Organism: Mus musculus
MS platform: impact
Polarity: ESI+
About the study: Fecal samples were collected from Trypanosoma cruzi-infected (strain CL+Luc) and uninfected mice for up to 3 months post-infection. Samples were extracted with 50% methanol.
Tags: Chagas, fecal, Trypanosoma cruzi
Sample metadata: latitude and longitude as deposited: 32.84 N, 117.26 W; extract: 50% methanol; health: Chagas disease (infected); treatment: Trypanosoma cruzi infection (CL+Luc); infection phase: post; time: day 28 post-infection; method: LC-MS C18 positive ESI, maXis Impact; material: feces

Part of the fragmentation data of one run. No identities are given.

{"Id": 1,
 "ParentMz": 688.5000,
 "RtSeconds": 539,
 "mass_to_charge": [87.050,89.066,99.086,108.092,115.080,117.097,133.092,137.112,157.127,175.138,177.117,233.181,291.221,313.199,389.250,447.295,448.298,505.340,537.323,563.376,621.417,667.430],
 "rel_int": [18,28,44,23,38,100,39,14,31,85,26,41,13,16,27,40,15,36,14,27,26,13]}

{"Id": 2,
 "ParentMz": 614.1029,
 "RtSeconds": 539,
 "mass_to_charge": [87.051,115.081,117.097,133.092,157.128,175.139,177.117,223.068,233.180,285.012,299.066,313.204,349.185,355.073,356.075,357.070,359.030,371.103,389.253,447.294,505.338,611.391],
 "rel_int": [25,33,58,23,23,51,21,35,25,49,22,21,28,100,36,31,25,31,48,39,37,30]}

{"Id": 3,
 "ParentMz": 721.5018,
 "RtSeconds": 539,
 "mass_to_charge": [87.049,89.066,99.087,115.081,117.096,133.092,144.082,157.130,175.137,177.117,233.177,447.296,505.340,563.378,607.391,663.445,663.777,664.119,718.485,718.749,719.494,721.493],
 "rel_int": [29,25,44,41,100,54,25,33,78,22,28,27,18,21,17,28,22,23,28,18,18,80]}

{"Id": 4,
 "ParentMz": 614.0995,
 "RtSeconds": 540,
 "mass_to_charge": [87.051,99.085,115.081,117.097,133.092,175.138,177.117,223.068,233.178,331.208,349.186,355.073,389.252,407.232,447.294,465.270,505.333,523.306,563.373,581.351,611.394,611.889],
 "rel_int": [34,42,43,92,46,70,39,39,44,48,50,65,86,46,100,33,83,41,62,54,47,43]}

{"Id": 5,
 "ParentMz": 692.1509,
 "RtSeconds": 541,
 "mass_to_charge": [87.051,89.066,99.087,115.082,117.097,133.091,157.128,175.139,177.118,233.180,355.266,389.253,435.260,447.295,477.308,505.335,563.379,621.416,637.415,651.440,653.413,667.426],
 "rel_int": [18,36,39,30,100,65,32,72,46,33,46,31,16,36,18,28,30,18,18,16,18,18]}

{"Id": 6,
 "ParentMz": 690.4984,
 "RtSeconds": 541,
 "mass_to_charge": [87.050,89.065,99.087,115.081,117.097,133.091,157.108,157.128,175.138,177.118,233.181,355.267,389.257,447.296,505.339,563.381,621.419,639.401,687.421,688.109,688.447,688.781],
 "rel_int": [29,31,24,53,100,51,21,45,62,41,35,46,28,27,31,25,18,18,26,42,43,30]}

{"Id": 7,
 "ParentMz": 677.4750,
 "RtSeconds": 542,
 "mass_to_charge": [87.051,89.065,99.086,115.081,117.097,133.091,144.082,157.127,175.138,177.117,233.179,349.187,389.248,405.252,447.293,463.290,551.342,625.381,637.419,653.412,667.424,674.103],
 "rel_int": [33,32,39,39,100,55,17,33,64,44,32,19,17,18,27,21,18,18,19,18,20,19]}

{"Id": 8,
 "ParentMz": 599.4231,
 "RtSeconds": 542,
 "mass_to_charge": [87.051,89.066,99.086,115.081,117.096,133.091,157.126,175.138,233.179,313.202,331.212,363.205,371.239,389.255,421.241,447.295,479.285,483.301,505.338,563.378,595.372,596.386],
 "rel_int": [38,34,30,39,81,34,34,54,22,29,25,31,29,84,26,100,24,25,62,47,52,29]}

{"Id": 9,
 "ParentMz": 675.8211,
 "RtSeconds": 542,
 "mass_to_charge": [87.050,89.065,99.087,115.082,117.097,133.091,157.127,166.098,175.138,177.118,233.180,419.261,447.294,505.334,563.370,593.394,623.405,637.414,651.432,665.438,672.406,674.109],
 "rel_int": [36,36,26,32,100,83,38,19,59,41,24,18,29,20,27,18,20,18,16,19,17,30]}

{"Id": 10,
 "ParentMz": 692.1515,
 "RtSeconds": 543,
 "mass_to_charge": [87.050,89.065,99.086,108.093,115.081,117.096,133.092,157.128,175.138,177.118,233.180,331.213,355.265,389.256,447.293,505.334,549.364,563.374,621.419,679.462,688.444,689.121],
 "rel_int": [29,38,41,34,35,100,58,45,92,31,33,23,30,41,47,38,22,33,30,32,24,27]}

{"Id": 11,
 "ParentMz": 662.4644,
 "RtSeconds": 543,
 "mass_to_charge": [87.050,89.066,115.082,117.097,133.091,151.092,157.129,175.138,177.116,233.179,349.188,389.254,391.232,419.262,447.290,465.271,505.338,563.372,623.404,639.393,659.437,659.693],
 "rel_int": [32,38,28,100,68,22,42,68,43,45,21,34,21,21,23,22,31,21,21,27,53,33]}

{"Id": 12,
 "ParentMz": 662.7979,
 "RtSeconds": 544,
 "mass_to_charge": [89.067,99.086,108.092,115.082,117.097,133.091,144.081,157.129,175.138,177.116,233.180,255.160,377.217,389.250,447.288,505.341,563.377,579.367,621.420,659.445,659.700,659.770],
 "rel_int": [42,31,29,39,100,71,29,43,70,30,41,26,23,41,36,31,34,24,26,30,31,35]}

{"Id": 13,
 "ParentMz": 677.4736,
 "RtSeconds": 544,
 "mass_to_charge": [87.051,99.086,115.081,117.096,133.091,157.127,175.138,177.116,233.180,313.203,331.212,371.242,389.254,447.296,505.336,563.379,597.345,621.421,655.387,673.773,674.107,674.443],
 "rel_int": [32,21,32,100,55,29,66,21,34,19,20,23,48,56,49,34,20,40,25,20,29,21]}

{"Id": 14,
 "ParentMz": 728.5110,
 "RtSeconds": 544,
 "mass_to_charge": [87.051,99.087,108.092,115.081,117.097,157.109,157.127,175.138,186.129,215.150,233.179,313.202,331.213,389.253,447.297,505.336,506.341,563.377,564.378,621.421,679.461,728.500],
 "rel_int": [3,4,3,3,12,4,4,9,4,3,6,3,3,8,11,10,2,9,3,7,5,100]}

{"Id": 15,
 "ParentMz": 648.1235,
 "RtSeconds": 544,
 "mass_to_charge": [87.050,89.066,99.086,115.081,117.097,133.091,157.128,175.137,177.115,233.180,363.203,389.251,419.265,447.292,463.286,505.337,563.375,579.370,593.390,637.416,644.751,645.090],
 "rel_int": [32,36,31,41,100,47,35,61,27,39,21,22,32,40,24,36,25,29,25,22,26,24]}

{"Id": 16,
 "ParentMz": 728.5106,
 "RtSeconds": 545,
 "mass_to_charge": [99.086,115.081,117.096,133.091,157.110,157.127,175.137,186.129,233.179,313.202,331.213,371.242,389.254,390.258,447.295,448.296,505.336,506.339,563.378,564.381,621.419,679.459],
 "rel_int": [36,29,89,24,23,38,80,38,45,32,35,20,78,21,100,22,83,28,85,20,63,61]}

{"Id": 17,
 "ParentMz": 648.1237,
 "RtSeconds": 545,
 "mass_to_charge": [87.051,89.065,99.086,115.080,117.096,133.091,157.127,175.138,177.119,233.177,331.213,389.250,393.213,405.250,447.295,505.337,549.365,563.375,593.384,621.417,625.383,645.090],
 "rel_int": [24,32,53,52,100,71,55,97,24,51,26,45,30,23,61,45,27,40,27,30,34,28]}

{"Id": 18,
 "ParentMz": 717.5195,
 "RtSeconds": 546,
 "mass_to_charge": [87.050,99.085,108.092,115.081,117.097,133.091,157.127,175.138,186.128,233.180,331.214,371.241,389.253,447.293,448.296,505.337,563.379,564.381,621.420,664.104,664.439,679.459],
 "rel_int": [22,23,28,31,100,18,39,77,18,30,21,16,51,58,18,46,35,15,33,25,17,30]}

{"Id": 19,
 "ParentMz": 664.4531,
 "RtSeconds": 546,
 "mass_to_charge": [87.050,99.087,115.081,117.096,133.091,144.083,157.127,175.138,177.116,233.179,313.202,331.210,389.256,433.273,437.240,447.296,462.282,491.309,505.335,549.350,563.377,621.419],
 "rel_int": [57,33,41,100,43,33,41,66,29,49,32,34,79,31,29,91,36,32,85,31,65,55]}

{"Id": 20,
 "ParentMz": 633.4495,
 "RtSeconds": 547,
 "mass_to_charge": [87.051,89.065,99.087,115.081,117.097,133.092,157.128,175.138,177.118,233.179,313.203,331.210,349.186,389.252,419.265,447.296,477.302,505.335,563.372,621.418,630.080,630.416],
 "rel_int": [37,33,35,31,100,44,40,56,21,24,19,21,23,42,21,56,19,53,31,19,19,22]}

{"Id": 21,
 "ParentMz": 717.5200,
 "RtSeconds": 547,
 "mass_to_charge": [99.087,108.092,115.081,117.097,157.128,175.137,177.118,233.179,313.202,371.242,389.255,447.294,505.337,506.339,563.380,621.420,664.108,664.438,664.775,679.462,713.805,714.137],
 "rel_int": [24,17,36,100,33,74,19,34,21,20,40,44,43,19,44,41,21,20,21,28,51,23]}

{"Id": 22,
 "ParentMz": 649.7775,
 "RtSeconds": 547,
 "mass_to_charge": [87.050,115.080,117.096,133.092,157.128,175.138,177.117,233.178,313.202,331.211,389.254,393.212,411.247,447.293,451.253,498.310,505.336,563.378,567.335,621.419,625.376,647.446],
 "rel_int": [26,29,100,59,40,80,30,36,29,37,74,53,29,81,29,30,83,60,28,50,42,27]}

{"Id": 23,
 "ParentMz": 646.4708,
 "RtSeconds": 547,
 "mass_to_charge": [87.050,89.066,99.086,115.082,117.097,133.091,157.129,175.138,233.179,331.211,371.240,389.252,393.213,440.273,447.296,505.337,563.377,621.421,625.379,644.085,644.420,644.756],
 "rel_int": [18,19,20,18,57,27,22,46,20,19,17,39,22,17,51,34,40,27,27,75,100,63]}

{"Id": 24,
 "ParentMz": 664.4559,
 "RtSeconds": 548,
 "mass_to_charge": [87.050,89.065,99.087,115.080,117.096,133.092,157.127,175.137,313.204,331.213,389.253,433.269,437.238,447.296,462.282,491.308,505.336,520.316,553.322,563.375,611.367,621.418],
 "rel_int": [100,20,26,40,94,38,27,47,40,24,59,22,23,50,22,25,51,21,28,46,25,43]}

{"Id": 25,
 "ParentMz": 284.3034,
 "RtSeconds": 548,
 "mass_to_charge": [70.072,83.093,84.087,98.103,266.290,284.299],
 "rel_int": [5,9,11,6,17,100]}

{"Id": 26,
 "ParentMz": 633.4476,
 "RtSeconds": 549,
 "mass_to_charge": [87.050,99.086,115.082,117.097,133.091,157.128,175.138,233.179,313.203,331.211,349.187,389.254,407.227,447.293,465.269,505.335,506.339,563.377,581.351,621.415,630.081,630.410],
 "rel_int": [32,28,35,100,36,39,62,30,35,23,38,68,29,91,23,62,25,60,27,38,47,25]}

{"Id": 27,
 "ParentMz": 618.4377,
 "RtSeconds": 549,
 "mass_to_charge": [87.051,89.066,99.087,117.097,133.091,157.128,175.138,177.118,233.178,305.161,313.203,331.213,363.203,389.254,447.297,454.285,505.340,537.330,563.378,595.368,615.067,615.403],
 "rel_int": [21,24,25,100,33,34,66,26,27,21,24,29,25,65,59,20,50,23,38,22,27,33]}

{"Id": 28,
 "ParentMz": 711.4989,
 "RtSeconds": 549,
 "mass_to_charge": [87.050,89.065,99.087,108.092,115.081,117.098,133.091,157.129,175.138,177.117,233.179,389.253,447.297,477.304,505.331,607.403,695.457,707.794,708.136,708.464,708.795,709.454],
 "rel_int": [34,24,41,19,38,100,65,41,85,19,28,23,31,31,20,20,20,29,48,40,22,21]}

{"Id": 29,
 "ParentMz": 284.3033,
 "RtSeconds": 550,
 "mass_to_charge": [69.077,70.073,84.086,95.092,97.107,266.287,284.299],
 "rel_int": [5,10,10,4,7,14,100]}

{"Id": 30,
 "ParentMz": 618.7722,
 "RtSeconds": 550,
 "mass_to_charge": [99.087,115.079,117.097,133.092,157.127,175.138,233.178,305.160,313.200,331.215,363.201,371.245,389.254,421.242,447.298,448.302,483.310,505.334,563.377,595.369,615.409,615.739],
 "rel_int": [27,31,96,25,32,55,32,25,25,32,27,32,88,31,100,25,32,55,55,30,63,33]}

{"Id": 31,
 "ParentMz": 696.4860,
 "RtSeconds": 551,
 "mass_to_charge": [87.051,89.066,99.086,115.081,117.096,133.092,157.128,175.138,177.117,233.179,371.241,389.253,447.292,505.334,563.377,621.419,655.389,692.783,693.118,693.452,693.788,694.120],
 "rel_int": [36,42,43,37,100,62,62,85,28,40,26,31,43,39,42,25,23,30,48,66,48,24]}

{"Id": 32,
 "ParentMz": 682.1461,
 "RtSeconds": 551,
 "mass_to_charge": [87.050,89.066,99.087,115.081,117.097,133.091,157.127,175.137,177.117,233.180,389.253,419.267,433.275,447.290,505.336,563.376,637.418,651.431,667.423,678.776,679.115,679.453],
 "rel_int": [30,33,28,54,100,68,36,76,39,46,35,33,29,37,34,31,27,26,27,28,64,49]}

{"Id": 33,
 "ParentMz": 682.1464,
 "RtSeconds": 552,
 "mass_to_charge": [87.051,89.066,99.087,115.082,117.097,133.091,157.127,175.138,177.120,233.179,389.251,419.266,447.297,477.306,505.335,563.382,621.419,623.404,678.447,678.775,679.120,679.454],
 "rel_int": [49,40,42,44,100,58,36,71,35,31,34,21,34,26,30,26,34,21,23,36,44,38]}

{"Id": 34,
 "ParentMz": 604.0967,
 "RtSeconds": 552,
 "mass_to_charge": [87.051,99.086,115.082,117.096,133.091,157.110,175.138,186.130,233.179,313.204,319.177,331.213,389.256,432.274,435.256,447.298,493.302,505.338,506.339,563.380,600.729,601.064],
 "rel_int": [29,30,30,95,51,30,79,29,36,36,31,34,100,30,30,91,39,72,30,64,69,54]}

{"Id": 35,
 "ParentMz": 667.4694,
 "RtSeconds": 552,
 "mass_to_charge": [87.050,89.067,99.087,115.081,117.097,133.091,157.128,175.139,177.118,233.180,405.251,447.296,449.275,505.331,521.334,595.366,623.398,651.429,664.107,664.440,664.767,665.451],
 "rel_int": [45,23,40,40,100,61,35,59,41,35,26,24,27,30,24,22,22,25,41,52,34,23]}

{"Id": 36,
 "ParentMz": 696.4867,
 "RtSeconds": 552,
 "mass_to_charge": [87.050,99.086,115.081,117.097,133.093,157.128,175.138,233.180,313.201,389.256,447.296,481.263,505.337,563.378,597.349,621.419,679.465,692.786,693.117,693.454,693.785,694.122],
 "rel_int": [39,18,20,65,25,26,45,27,18,27,36,18,32,29,17,25,19,44,100,100,41,27]}

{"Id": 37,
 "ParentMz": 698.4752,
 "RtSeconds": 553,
 "mass_to_charge": [87.051,115.081,117.097,133.092,144.082,157.127,175.138,177.119,233.179,313.204,389.255,397.233,447.296,505.336,513.316,563.376,621.419,655.389,679.458,695.972,696.220,696.469],
 "rel_int": [83,39,100,35,32,36,78,28,52,32,81,29,89,62,28,61,58,33,48,47,54,53]}

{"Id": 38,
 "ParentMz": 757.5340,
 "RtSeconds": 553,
 "mass_to_charge": [99.087,115.081,117.097,157.109,157.127,175.138,186.129,233.179,313.202,331.212,389.254,447.295,448.298,505.337,506.339,563.379,564.385,621.420,622.419,679.461,680.465,737.504],
 "rel_int": [30,24,99,34,35,64,50,37,24,31,82,100,21,98,24,78,24,71,25,64,25,45]}

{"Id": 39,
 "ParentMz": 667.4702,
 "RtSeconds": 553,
 "mass_to_charge": [87.051,89.065,99.086,115.081,117.096,133.092,157.127,175.137,177.117,233.179,371.238,389.253,393.215,447.294,498.312,505.337,563.375,621.420,625.379,664.104,664.438,665.439],
 "rel_int": [41,32,54,40,100,71,42,88,39,52,28,58,39,72,27,61,54,42,27,72,54,28]}

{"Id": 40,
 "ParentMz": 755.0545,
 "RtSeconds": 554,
 "mass_to_charge": [99.086,115.081,117.097,157.109,157.127,175.138,186.129,215.151,233.179,313.204,331.214,389.253,447.296,448.299,505.337,506.340,563.380,621.421,679.463,698.127,698.462,737.503],
 "rel_int": [26,25,100,27,39,83,33,20,43,23,27,64,68,24,68,24,62,49,45,19,21,41]}

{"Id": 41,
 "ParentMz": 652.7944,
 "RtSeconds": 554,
 "mass_to_charge": [87.050,89.066,99.086,115.081,117.097,133.091,157.127,175.137,177.117,233.178,371.242,389.250,447.294,505.333,535.344,563.378,621.411,639.399,649.430,649.765,650.101,650.422],
 "rel_int": [39,38,33,48,100,62,48,81,38,37,32,51,89,54,30,39,40,28,59,71,28,29]}

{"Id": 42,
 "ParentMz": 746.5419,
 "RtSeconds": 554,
 "mass_to_charge": [87.051,99.086,108.091,115.081,117.097,133.090,157.128,175.138,177.117,186.129,233.178,331.211,389.255,438.293,447.295,505.337,563.379,621.422,679.461,680.464,737.504,744.846],
 "rel_int": [17,28,15,25,76,18,36,59,13,22,36,17,46,19,46,50,40,36,30,14,28,100]}

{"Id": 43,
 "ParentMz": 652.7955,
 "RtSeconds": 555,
 "mass_to_charge": [87.050,89.065,99.086,117.096,133.092,157.129,175.138,233.180,313.202,331.212,349.187,389.252,407.226,447.291,477.302,505.334,563.378,581.352,621.418,639.395,649.428,649.761],
 "rel_int": [44,31,34,100,49,41,70,37,29,23,32,75,25,82,25,58,52,27,52,28,54,58]}

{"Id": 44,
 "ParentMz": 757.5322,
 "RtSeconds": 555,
 "mass_to_charge": [99.088,115.081,117.096,157.109,157.127,175.138,186.129,233.179,313.202,331.214,389.254,447.295,448.298,505.336,506.342,563.378,564.381,621.422,622.424,679.461,680.458,737.503],
 "rel_int": [27,27,91,38,29,72,30,38,28,24,75,100,23,91,21,71,26,79,25,55,22,38]}

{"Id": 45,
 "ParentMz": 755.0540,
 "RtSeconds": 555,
 "mass_to_charge": [87.051,99.086,115.081,117.096,157.110,157.127,175.138,186.128,233.179,313.203,331.212,371.244,389.253,447.296,505.338,506.339,563.377,621.419,622.421,679.462,680.462,737.505],
 "rel_int": [20,22,33,100,36,36,69,33,44,27,22,24,55,70,56,20,58,54,20,40,19,29]}

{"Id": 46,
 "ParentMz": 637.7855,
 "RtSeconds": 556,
 "mass_to_charge": [87.050,99.086,115.081,117.097,133.091,157.127,175.137,177.119,233.179,363.202,389.255,447.292,505.338,563.377,595.369,621.419,634.419,634.753,635.087,635.419,635.665,635.915],
 "rel_int": [25,35,50,100,35,26,65,27,39,24,51,59,43,32,25,36,35,66,46,63,52,33]}

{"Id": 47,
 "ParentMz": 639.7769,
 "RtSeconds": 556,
 "mass_to_charge": [87.050,99.087,115.081,117.096,133.092,157.127,175.138,177.117,233.180,331.212,363.203,371.242,389.254,447.293,454.286,505.336,563.378,564.380,621.417,637.429,637.684,637.933],
 "rel_int": [36,45,48,100,53,49,94,36,40,32,41,30,73,64,39,80,51,33,53,50,69,51]}

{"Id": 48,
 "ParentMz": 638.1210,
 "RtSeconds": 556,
 "mass_to_charge": [87.050,99.087,115.081,117.096,133.091,157.127,175.137,177.118,233.179,331.214,389.255,421.244,433.278,447.295,505.338,563.379,595.367,621.417,634.751,635.087,635.410,635.664],
 "rel_int": [28,29,29,100,34,37,46,27,28,31,72,25,23,68,63,55,22,35,53,45,37,36]}

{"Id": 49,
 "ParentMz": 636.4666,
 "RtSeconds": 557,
 "mass_to_charge": [99.086,115.082,117.097,133.092,157.128,175.139,233.180,305.162,313.202,331.214,363.201,389.256,447.296,483.308,505.337,537.329,563.377,595.365,621.420,634.082,634.418,634.754],
 "rel_int": [21,24,52,29,23,41,18,19,21,22,19,50,62,23,48,18,33,20,30,75,100,61]}

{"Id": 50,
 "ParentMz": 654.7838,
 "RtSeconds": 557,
 "mass_to_charge": [89.066,99.086,115.081,117.096,133.091,144.082,175.138,186.131,233.179,331.213,349.187,371.242,389.251,418.257,447.291,505.332,506.340,534.340,563.377,581.348,621.417,639.393],
 "rel_int": [21,27,22,64,20,21,57,21,23,30,34,28,74,21,100,58,24,24,57,25,51,27]}

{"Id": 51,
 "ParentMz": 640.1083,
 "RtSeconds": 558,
 "mass_to_charge": [99.086,117.097,133.090,175.138,313.201,331.213,363.201,380.248,389.254,396.243,425.267,447.294,454.285,483.302,505.335,512.330,537.330,563.377,621.418,637.431,637.684,637.934],
 "rel_int": [29,81,35,52,42,36,39,30,100,39,36,96,32,34,78,38,33,75,64,42,51,42]}

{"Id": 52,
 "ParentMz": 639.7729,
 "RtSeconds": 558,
 "mass_to_charge": [87.051,99.086,117.096,133.092,157.128,175.138,233.180,313.203,331.214,363.201,371.242,389.254,396.244,421.244,447.297,454.286,505.335,512.331,563.378,621.421,637.429,637.683],
 "rel_int": [32,37,96,37,38,63,37,41,42,42,32,92,35,30,100,43,76,33,71,62,46,35]}

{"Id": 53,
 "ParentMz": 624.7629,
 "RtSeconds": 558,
 "mass_to_charge": [99.087,115.081,117.096,133.091,175.137,233.178,313.202,331.214,377.219,380.248,389.254,432.276,435.261,447.296,461.295,490.313,493.302,505.338,563.378,609.386,621.421,622.030],
 "rel_int": [17,16,48,28,33,17,21,20,19,17,49,17,17,61,21,18,18,42,36,25,31,100]}

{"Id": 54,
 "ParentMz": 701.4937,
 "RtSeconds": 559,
 "mass_to_charge": [87.050,115.081,117.096,133.092,157.127,175.138,177.117,223.068,233.180,285.013,299.065,355.074,356.075,359.032,371.105,389.249,505.335,698.127,698.458,698.795,698.956,699.458],
 "rel_int": [22,23,63,57,34,57,27,43,27,27,45,90,30,38,34,22,26,43,100,32,48,29]}

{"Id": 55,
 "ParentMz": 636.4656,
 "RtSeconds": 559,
 "mass_to_charge": [99.086,115.081,117.097,133.091,157.127,175.138,233.179,305.161,313.203,331.212,363.203,389.254,447.293,483.309,505.338,537.323,563.378,621.420,633.434,634.083,634.418,634.752],
 "rel_int": [6,5,15,6,6,12,5,6,5,6,5,15,13,5,17,5,12,11,5,89,100,54]}

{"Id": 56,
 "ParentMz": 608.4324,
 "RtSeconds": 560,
 "mass_to_charge": [115.080,117.097,133.091,175.139,177.117,233.178,313.203,331.213,333.191,381.241,389.254,391.237,439.283,447.296,449.275,505.335,507.319,563.379,565.357,605.065,605.399,605.734],
 "rel_int": [32,84,30,51,29,37,31,29,28,27,91,28,34,100,32,73,28,59,37,46,52,33]}

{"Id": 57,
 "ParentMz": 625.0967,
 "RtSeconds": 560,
 "mass_to_charge": [99.087,117.097,133.092,157.129,175.139,313.202,331.213,377.218,380.251,389.252,432.273,435.256,447.295,461.295,490.314,505.337,551.343,563.378,609.384,621.419,622.031,623.031],
 "rel_int": [13,36,13,14,22,13,18,18,13,36,17,13,42,13,12,32,13,26,13,22,100,17]}

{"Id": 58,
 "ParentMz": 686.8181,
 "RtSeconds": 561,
 "mass_to_charge": [87.051,89.066,99.085,115.081,117.096,133.091,157.129,175.138,177.117,389.252,447.291,505.332,563.378,621.419,679.466,683.116,683.451,683.787,684.122,684.456,684.968,685.217],
 "rel_int": [34,30,30,30,100,58,58,85,42,35,58,41,36,32,32,42,90,79,41,44,56,60]}

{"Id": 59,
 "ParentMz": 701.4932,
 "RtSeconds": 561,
 "mass_to_charge": [99.086,115.081,117.097,133.091,157.128,175.138,233.178,355.073,389.254,447.295,505.337,549.351,563.378,621.423,669.404,679.462,697.792,698.125,698.458,698.799,698.957,699.459],
 "rel_int": [27,24,71,39,24,46,24,36,26,45,48,26,36,27,28,32,64,74,100,28,27,29]}

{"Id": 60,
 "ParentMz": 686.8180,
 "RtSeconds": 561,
 "mass_to_charge": [87.050,99.086,115.080,117.097,133.092,157.128,175.139,177.117,389.254,393.214,447.294,505.337,563.377,621.420,679.459,683.115,683.448,683.786,684.122,684.465,684.966,685.215],
 "rel_int": [30,31,29,82,50,36,52,30,44,30,52,48,36,40,31,34,100,63,34,37,40,44]}

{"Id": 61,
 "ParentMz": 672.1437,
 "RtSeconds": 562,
 "mass_to_charge": [87.051,89.066,99.087,115.081,117.097,133.091,157.127,175.139,177.117,233.180,389.251,447.291,477.304,505.336,535.348,563.372,621.412,668.435,668.777,669.110,669.439,669.940],
 "rel_int": [33,29,40,43,100,54,45,66,41,45,41,49,27,41,35,38,34,28,95,93,80,27]}

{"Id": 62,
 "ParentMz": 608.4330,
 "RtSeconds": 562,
 "mass_to_charge": [115.081,117.097,175.139,233.180,313.200,331.212,371.242,389.253,391.235,410.261,447.295,448.297,449.275,468.305,505.338,563.381,565.357,604.731,605.067,605.400,605.735,606.070],
 "rel_int": [14,29,18,12,14,14,12,35,19,14,42,12,12,13,28,19,12,15,100,90,36,14]}

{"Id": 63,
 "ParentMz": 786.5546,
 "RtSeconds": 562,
 "mass_to_charge": [99.086,117.096,157.109,157.127,175.139,186.130,233.179,313.200,331.213,389.254,447.296,448.301,505.338,506.338,563.379,564.385,621.420,622.422,679.461,680.465,737.505,738.508],
 "rel_int": [27,77,36,30,61,46,38,20,26,74,100,30,91,23,84,25,71,21,63,27,53,22]}
